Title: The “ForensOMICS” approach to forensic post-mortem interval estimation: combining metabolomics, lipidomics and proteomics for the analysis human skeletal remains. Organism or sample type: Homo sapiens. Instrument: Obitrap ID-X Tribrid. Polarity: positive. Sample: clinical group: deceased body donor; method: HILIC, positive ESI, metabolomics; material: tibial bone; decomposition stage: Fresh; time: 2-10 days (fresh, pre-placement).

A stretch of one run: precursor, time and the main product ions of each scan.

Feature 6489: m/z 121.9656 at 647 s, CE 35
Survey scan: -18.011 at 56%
70.9148 (85), 94.0646 (100)

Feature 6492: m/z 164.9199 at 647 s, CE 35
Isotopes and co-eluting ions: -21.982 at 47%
52.3896 (43), 54.0213 (43), 61.3311 (48), 68.5682 (43), 80.1936 (42), 83.4071 (52), 101.3346 (48), 147.3507 (84), 147.3599 (100), 147.3694 (72), 147.3791 (63)

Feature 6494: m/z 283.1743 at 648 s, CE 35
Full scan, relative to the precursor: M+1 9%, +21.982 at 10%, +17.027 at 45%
61.9728 (58), 70.0647 (60), 129.1021 (100), 186.1232 (62), 233.9391 (55)

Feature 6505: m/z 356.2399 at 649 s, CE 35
76.8752 (74), 90.9763 (100), 158.1336 (63), 252.2812 (66), 282.9008 (73)

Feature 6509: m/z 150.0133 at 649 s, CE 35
62.9813 (94), 64.0296 (62), 94.0506 (65), 120.0025 (68), 150.0133 (100)

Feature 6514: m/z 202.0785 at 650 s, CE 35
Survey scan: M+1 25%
72.0804 (7), 73.0117 (3), 89.0118 (3), 202.0769 (100)

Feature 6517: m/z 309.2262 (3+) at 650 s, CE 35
96.8483 (12), 99.7188 (14), 105.9579 (14), 107.3750 (12), 107.4328 (16), 109.0584 (14), 109.1254 (10), 109.9062 (11), 115.2284 (12), 120.3420 (13), 128.0031 (16), 134.2296 (17), 136.6834 (16), 138.7819 (16), 147.2940 (16), 150.7893 (18), 173.4603 (100), 178.9643 (23), 224.0945 (20), 280.8448 (22), 388.5634 (18), 560.0223 (23), 573.8818 (27), 703.2644 (22)

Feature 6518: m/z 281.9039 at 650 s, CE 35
65.0219 (50), 71.9120 (47), 90.9762 (100), 108.9327 (58), 115.0795 (61), 153.1119 (58), 160.9274 (55)

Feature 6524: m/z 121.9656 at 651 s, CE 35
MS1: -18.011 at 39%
55.1083 (88), 72.1354 (87), 76.6808 (100), 80.1211 (93), 93.0568 (100), 97.6395 (87), 104.5636 (78), 107.1473 (84)

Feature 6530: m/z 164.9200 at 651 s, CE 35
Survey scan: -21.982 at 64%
53.1561 (100), 68.2552 (100), 70.2306 (81), 116.4492 (88), 118.9002 (84), 150.0234 (95)

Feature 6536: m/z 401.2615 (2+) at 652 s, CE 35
89.0592 (21), 96.7096 (19), 97.1976 (21), 99.8141 (20), 100.7921 (28), 108.2175 (23), 124.5972 (28), 125.3951 (26), 133.0851 (45), 140.6124 (29), 163.0940 (29), 173.4591 (100), 175.9603 (34), 188.4789 (37), 195.9561 (37), 197.1772 (35), 229.8805 (34), 308.7964 (34), 312.5680 (34), 364.4139 (44), 405.3408 (35), 407.6758 (37), 442.9593 (33), 572.4787 (32), 575.9493 (35), 595.9945 (40)

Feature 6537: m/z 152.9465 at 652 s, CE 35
51.2698 (40), 53.9894 (40), 58.1137 (40), 67.3173 (38), 68.9587 (39), 80.7730 (40), 82.4936 (45), 93.3404 (36), 94.0280 (45), 95.3653 (37), 120.7428 (45), 147.3351 (59), 147.3449 (62), 147.3538 (100), 147.3635 (82), 147.3730 (75), 147.3832 (37)

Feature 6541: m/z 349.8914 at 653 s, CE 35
89.0593 (50), 90.9762 (100), 106.9096 (32), 151.0955 (54), 174.0684 (33), 241.7894 (40), 302.9108 (36)

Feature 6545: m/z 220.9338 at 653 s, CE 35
59.4854 (15), 61.2826 (14), 61.5112 (13), 63.6499 (14), 69.1836 (16), 77.4876 (14), 82.4193 (13), 84.6402 (13), 90.1027 (12), 90.9762 (100), 93.3001 (14), 95.9971 (12), 107.2183 (16), 113.6845 (16), 121.7077 (14), 129.4518 (17), 173.4603 (57), 211.6250 (17)

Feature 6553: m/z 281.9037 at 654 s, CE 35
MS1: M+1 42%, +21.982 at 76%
70.0316 (91), 73.0280 (92), 105.0269 (85), 108.8711 (97), 108.8764 (88), 129.1361 (91), 189.0290 (87), 232.9109 (100)

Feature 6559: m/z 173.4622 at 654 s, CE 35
75.9750 (87), 76.0139 (88), 162.9042 (100), 167.0916 (83)

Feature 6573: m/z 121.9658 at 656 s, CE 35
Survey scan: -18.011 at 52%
50.5025 (98), 53.4559 (76), 53.7729 (87), 56.3629 (76), 56.9333 (76), 59.6380 (84), 60.4206 (79), 62.9111 (100), 65.5609 (82), 79.2289 (81), 81.6936 (98), 101.1558 (77), 104.6057 (91), 116.5523 (80)

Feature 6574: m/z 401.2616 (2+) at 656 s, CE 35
109.2290 (18), 112.7602 (17), 128.2482 (21), 138.0671 (24), 138.4167 (20), 146.5960 (25), 150.1850 (22), 168.3663 (23), 173.4568 (100), 173.4660 (37), 193.1768 (25), 223.0228 (25), 227.0923 (26), 232.4743 (26), 500.6152 (34), 526.4712 (30), 556.9048 (31), 590.0880 (32)

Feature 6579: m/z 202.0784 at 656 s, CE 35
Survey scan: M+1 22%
93.9336 (3), 99.0033 (4), 103.2866 (3), 141.4031 (3), 173.4577 (7), 173.4648 (5), 202.0769 (100)

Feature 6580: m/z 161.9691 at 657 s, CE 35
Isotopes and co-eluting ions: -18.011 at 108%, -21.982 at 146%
50.3251 (34), 55.7707 (35), 55.8244 (37), 59.3596 (33), 78.5816 (40), 80.0412 (38), 80.3697 (32), 81.8267 (42), 90.8875 (32), 124.3381 (40), 140.4153 (36), 147.3355 (44), 147.3438 (39), 147.3537 (75), 147.3618 (100), 147.3712 (65), 147.3963 (42)

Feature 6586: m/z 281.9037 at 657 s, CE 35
62.9976 (45), 90.9759 (100), 105.1457 (41), 131.8867 (46), 150.0001 (42), 188.9892 (44), 245.1032 (44)

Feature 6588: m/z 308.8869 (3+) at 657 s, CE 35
94.3396 (9), 96.9706 (10), 102.0287 (9), 112.9474 (10), 117.7318 (10), 140.2960 (13), 140.8324 (11), 141.8509 (13), 161.1304 (16), 173.4611 (100), 187.0101 (14), 192.1376 (16), 197.6253 (14), 202.9583 (14), 217.5858 (16), 257.8752 (30), 397.7678 (17), 544.3118 (20), 581.4483 (20)

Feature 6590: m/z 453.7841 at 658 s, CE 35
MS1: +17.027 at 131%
79.8750 (87), 86.0554 (80), 227.0651 (100), 233.1592 (98), 273.2071 (82), 329.3118 (92)

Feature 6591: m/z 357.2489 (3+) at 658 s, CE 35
102.3113 (4), 106.4062 (4), 106.5837 (5), 108.4965 (4), 120.3276 (6), 123.0369 (5), 132.3356 (5), 136.3959 (4), 142.0853 (5), 147.3399 (7), 147.3488 (10), 147.3574 (13), 147.3670 (13), 147.3745 (9), 147.3830 (9), 147.4085 (6), 168.8661 (8), 173.4599 (15), 196.2707 (6), 199.0723 (6), 220.9336 (11), 221.4654 (7), 229.1534 (9), 288.9214 (11), 306.3617 (7), 331.5032 (7), 357.2488 (100), 465.5109 (7), 468.9885 (8), 645.5576 (8), 1033.0841 (9), 1042.1876 (9)

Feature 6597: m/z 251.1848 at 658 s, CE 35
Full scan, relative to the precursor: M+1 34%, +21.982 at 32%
59.0487 (100), 69.3370 (18), 75.2774 (15), 76.9593 (15), 77.4667 (16), 98.9837 (48), 129.2426 (17), 129.4711 (15), 146.7828 (15), 147.3456 (17), 147.3543 (31), 147.3636 (22), 147.3735 (28), 173.4575 (27), 173.4643 (23), 218.7374 (15)

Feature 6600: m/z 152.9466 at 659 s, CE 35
60.4239 (92), 71.2619 (92), 75.7270 (95), 81.7859 (93), 92.6127 (90), 93.0242 (98), 94.4121 (90), 97.3984 (89), 118.6911 (100)

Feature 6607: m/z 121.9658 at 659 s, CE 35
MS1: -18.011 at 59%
53.0771 (65), 83.0048 (72), 94.0648 (100)

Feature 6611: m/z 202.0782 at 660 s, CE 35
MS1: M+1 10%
58.0708 (3), 60.9779 (3), 62.9070 (4), 84.9782 (3), 102.0907 (4), 195.8570 (3), 202.0769 (100)

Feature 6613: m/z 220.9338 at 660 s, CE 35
90.9762 (100), 130.0258 (54), 130.9202 (46), 189.2269 (59)

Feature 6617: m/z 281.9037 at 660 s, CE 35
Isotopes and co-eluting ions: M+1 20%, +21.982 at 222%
90.9762 (100), 136.9225 (42), 213.8859 (42)

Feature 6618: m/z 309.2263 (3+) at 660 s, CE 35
94.5940 (7), 95.6434 (8), 98.1464 (7), 101.6243 (8), 110.2330 (8), 112.4213 (9), 118.6306 (9), 122.4745 (11), 131.4305 (10), 142.1057 (12), 143.1606 (11), 145.7001 (13), 152.1767 (11), 154.1608 (12), 163.2055 (13), 173.4624 (100), 192.2337 (12), 209.1259 (12), 257.8761 (51), 280.8908 (13), 281.2078 (15), 285.8684 (19), 311.8014 (15), 341.5606 (14), 437.7567 (16), 607.5652 (17), 618.6976 (18), 834.0222 (16)

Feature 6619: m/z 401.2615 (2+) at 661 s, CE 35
89.0594 (42), 94.4968 (30), 96.4513 (36), 99.0352 (40), 101.5225 (30), 108.3046 (33), 115.3428 (41), 120.9875 (43), 126.9613 (41), 133.0853 (53), 135.4467 (49), 147.3344 (63), 147.3444 (69), 147.3527 (100), 147.3629 (87), 147.3726 (75), 147.3818 (60), 149.4693 (49), 173.4566 (62), 173.4640 (96), 184.4500 (58), 356.7244 (57), 390.0275 (58), 575.2390 (62)

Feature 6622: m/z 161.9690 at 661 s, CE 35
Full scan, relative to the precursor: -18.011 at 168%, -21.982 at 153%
71.9038 (84), 84.0111 (85), 84.9076 (80), 116.8435 (85), 119.0068 (100)

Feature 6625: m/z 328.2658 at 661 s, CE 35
67.0128 (20), 75.0257 (29), 93.0361 (54), 98.9837 (100), 99.9145 (19), 117.0727 (36), 132.8725 (17), 133.0856 (17), 283.1745 (18), 314.2731 (21)

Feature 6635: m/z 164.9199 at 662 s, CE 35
50.6773 (82), 59.2029 (82), 60.2326 (93), 63.1153 (85), 64.7959 (75), 65.0977 (77), 74.5546 (100), 80.7022 (76), 107.4739 (81), 115.3709 (76), 122.2605 (80), 130.7383 (96), 133.7849 (86), 135.0601 (88), 136.8107 (79)

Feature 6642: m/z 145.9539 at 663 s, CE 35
59.9299 (22), 60.9378 (18), 62.9287 (95), 71.0512 (18), 86.0596 (79), 87.0630 (100), 97.9665 (18), 116.9614 (18), 118.9668 (65), 121.9655 (22), 132.0923 (19)

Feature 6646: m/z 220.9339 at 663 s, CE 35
58.0648 (47), 90.9761 (100), 146.9615 (25), 161.1754 (24)

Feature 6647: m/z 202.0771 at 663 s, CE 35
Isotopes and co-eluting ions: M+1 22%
124.0801 (3), 139.1660 (4), 150.8521 (3), 190.0789 (3), 202.0768 (100)

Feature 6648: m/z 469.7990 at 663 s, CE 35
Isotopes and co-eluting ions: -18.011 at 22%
70.2783 (31), 71.3073 (31), 83.0996 (39), 87.2232 (36), 92.5615 (33), 95.3643 (34), 117.6723 (32), 121.3204 (35), 123.0596 (33), 147.3325 (42), 147.3410 (39), 147.3510 (51), 147.3596 (83), 147.3700 (50), 162.3660 (33), 173.4591 (100), 175.4746 (37), 207.9135 (35)

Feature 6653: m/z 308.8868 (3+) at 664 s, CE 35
96.5994 (27), 99.4449 (26), 99.8040 (22), 103.5680 (30), 112.5522 (37), 115.8644 (36), 116.9100 (30), 130.5099 (31), 146.3027 (42), 147.3221 (40), 147.3373 (44), 147.3472 (72), 147.3556 (86), 147.3645 (86), 147.3731 (72), 148.5526 (38), 162.2983 (38), 167.8803 (42), 173.4557 (43), 173.4627 (79), 174.4513 (41), 218.0257 (42), 219.1620 (40), 257.8758 (100), 264.1856 (46), 283.3836 (47), 285.8709 (68), 327.8330 (47), 344.8994 (46)
